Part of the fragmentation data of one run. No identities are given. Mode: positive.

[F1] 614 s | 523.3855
514.165 | 3 / 511.716 | 4 / 508.123 | 4 / 507.161 | 10 / 506.261 | 22 / 505.356 | 90 / 491.495 | 15 / 487.343 | 8 / 477.528 | 3 / 465.307 | 31 / 463.443 | 23 / 461.347 | 5 / 449.254 | 4 / 447.425 | 7 / 439.328 | 4 / 436.413 | 18 / 435.411 | 6 / 434.784 | 4 / 433.474 | 3 / 423.284 | 5 / 421.409 | 16 / 409.162 | 3 / 394.331 | 4 / 393.344 | 9 / 392.387 | 5 / 386.274 | 3 / 385.460 | 14 / 351.114 | 4 / 347.151 | 3 / 323.276 | 4 / 295.220 | 3 / 293.260 | 4 / 279.284 | 5 / 269.217 | 3 / 132.060 | 100 / 130.124 | 4

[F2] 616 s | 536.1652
503.105 | 3 / 415.035 | 45 / 359.027 | 17 / 355.068 | 2 / 344.975 | 22 / 341.017 | 8 / 326.964 | 4 / 299.061 | 100 / 281.050 | 54 / 239.094 | 7 / 225.042 | 4 / 223.063 | 10 / 221.084 | 11 / 167.055 | 16 / 149.044 | 48 / 144.138 | 3

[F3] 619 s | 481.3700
472.670 | 5 / 464.292 | 3 / 463.398 | 26 / 462.457 | 3 / 449.434 | 4 / 445.422 | 6 / 437.252 | 3 / 423.367 | 8 / 422.312 | 6 / 421.335 | 8 / 395.347 | 4 / 394.299 | 100 / 393.299 | 81 / 392.300 | 22 / 381.273 | 2 / 367.230 | 3 / 351.406 | 2

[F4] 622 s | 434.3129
425.785 | 34 / 418.299 | 4 / 417.357 | 100 / 416.314 | 52 / 402.195 | 5 / 399.354 | 5 / 398.293 | 4 / 392.313 | 28 / 389.361 | 9 / 377.171 | 3 / 376.300 | 22 / 375.343 | 5 / 374.270 | 11 / 371.355 | 7 / 350.290 | 70 / 346.203 | 3 / 334.902 | 3 / 332.202 | 9 / 324.949 | 12 / 324.032 | 3 / 322.916 | 37 / 322.108 | 8 / 321.021 | 14 / 320.165 | 4 / 319.393 | 22 / 306.320 | 3 / 301.377 | 3 / 276.279 | 2 / 252.160 | 4 / 213.094 | 3 / 211.044 | 3 / 199.139 | 3 / 177.208 | 3 / 165.214 | 3 / 141.134 | 3 / 111.059 | 3

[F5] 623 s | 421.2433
403.344 | 6 / 376.339 | 45 / 375.313 | 7 / 337.211 | 17 / 320.209 | 3 / 319.237 | 100

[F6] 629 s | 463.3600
463.362 | 42 / 414.481 | 5 / 414.452 | 4 / 407.133 | 7 / 376.258 | 100 / 343.129 | 16 / 271.067 | 6 / 266.829 | 5 / 251.165 | 8 / 233.259 | 5 / 229.014 | 5 / 164.919 | 9 / 152.090 | 5 / 128.953 | 10 / 123.080 | 9 / 110.062 | 4 / 106.889 | 8 / 103.888 | 5 / 97.065 | 6 / 90.948 | 5

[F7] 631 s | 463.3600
454.423 | 4 / 446.191 | 100 / 445.443 | 65 / 444.742 | 2 / 433.126 | 4 / 431.325 | 12 / 428.354 | 5 / 427.257 | 11 / 421.370 | 4 / 420.050 | 3 / 419.289 | 3 / 417.377 | 5 / 407.250 | 7 / 405.350 | 9 / 403.256 | 13 / 401.312 | 7 / 399.374 | 4 / 390.389 | 5 / 389.373 | 3 / 387.400 | 2 / 386.317 | 3 / 378.277 | 4 / 376.323 | 57 / 375.236 | 3 / 373.380 | 4 / 363.172 | 4 / 362.389 | 3 / 351.140 | 4 / 345.262 | 2 / 323.229 | 2 / 295.337 | 2 / 293.356 | 2 / 291.254 | 3 / 279.294 | 3 / 270.927 | 2 / 123.087 | 2

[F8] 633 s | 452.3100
443.689 | 4 / 435.405 | 11 / 434.376 | 12 / 433.505 | 3 / 394.346 | 36 / 393.304 | 100 / 392.269 | 25

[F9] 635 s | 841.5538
824.709 | 100 / 823.625 | 41 / 809.507 | 8 / 808.663 | 7 / 807.610 | 5 / 806.669 | 9 / 805.649 | 9 / 793.540 | 9 / 783.608 | 10 / 782.951 | 6 / 781.431 | 7 / 765.618 | 6 / 762.603 | 10 / 759.706 | 8 / 754.837 | 6 / 747.458 | 7 / 745.276 | 6 / 743.823 | 7 / 725.418 | 5 / 712.615 | 6 / 707.864 | 8 / 697.760 | 5 / 683.379 | 9 / 674.631 | 8 / 656.705 | 63 / 655.871 | 13 / 637.609 | 5 / 630.789 | 6 / 625.438 | 11 / 595.417 | 5 / 586.513 | 5 / 571.388 | 6 / 555.441 | 8 / 543.510 | 7 / 541.497 | 7 / 509.359 | 5

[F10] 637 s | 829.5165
822.329 | 17 / 821.046 | 77 / 813.243 | 26 / 812.626 | 100 / 811.331 | 39 / 810.589 | 12 / 799.708 | 14 / 797.544 | 24 / 786.180 | 15 / 785.000 | 23 / 783.119 | 15 / 771.477 | 13 / 769.491 | 21 / 768.622 | 21 / 744.459 | 34 / 742.646 | 47 / 729.120 | 14 / 718.615 | 13 / 716.617 | 63 / 716.003 | 16 / 713.689 | 18 / 702.711 | 14 / 699.559 | 16 / 684.501 | 15 / 644.723 | 11 / 639.319 | 13 / 609.944 | 15 / 599.111 | 12 / 585.529 | 14 / 563.431 | 13 / 559.592 | 19 / 517.352 | 15 / 451.318 | 15 / 421.513 | 12 / 255.074 | 14 / 227.182 | 40

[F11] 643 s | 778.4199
761.598 | 85 / 760.412 | 5 / 717.626 | 3 / 701.520 | 100 / 643.451 | 8 / 635.431 | 2 / 629.519 | 9 / 593.732 | 3 / 515.351 | 39 / 502.263 | 3 / 501.354 | 90 / 441.283 | 3 / 315.197 | 46 / 301.185 | 36

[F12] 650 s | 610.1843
418.995 | 9 / 415.035 | 10 / 400.984 | 13 / 373.080 | 2 / 355.069 | 100 / 344.976 | 7 / 299.061 | 25 / 285.009 | 37 / 281.051 | 13 / 266.999 | 4 / 239.094 | 19 / 225.042 | 3 / 221.084 | 28 / 167.055 | 6 / 149.045 | 20

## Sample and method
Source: Homo sapiens
Mass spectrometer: LTQ Orbitrap Velos
Study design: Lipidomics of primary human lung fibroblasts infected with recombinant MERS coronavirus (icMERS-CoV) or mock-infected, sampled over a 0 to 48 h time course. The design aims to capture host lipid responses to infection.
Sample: treatment: icMERS-CoV infection; method: lipidomics LC-MS/MS, HSST3 column, positive mode; time: 0 h; material: primary lung fibroblasts
Project: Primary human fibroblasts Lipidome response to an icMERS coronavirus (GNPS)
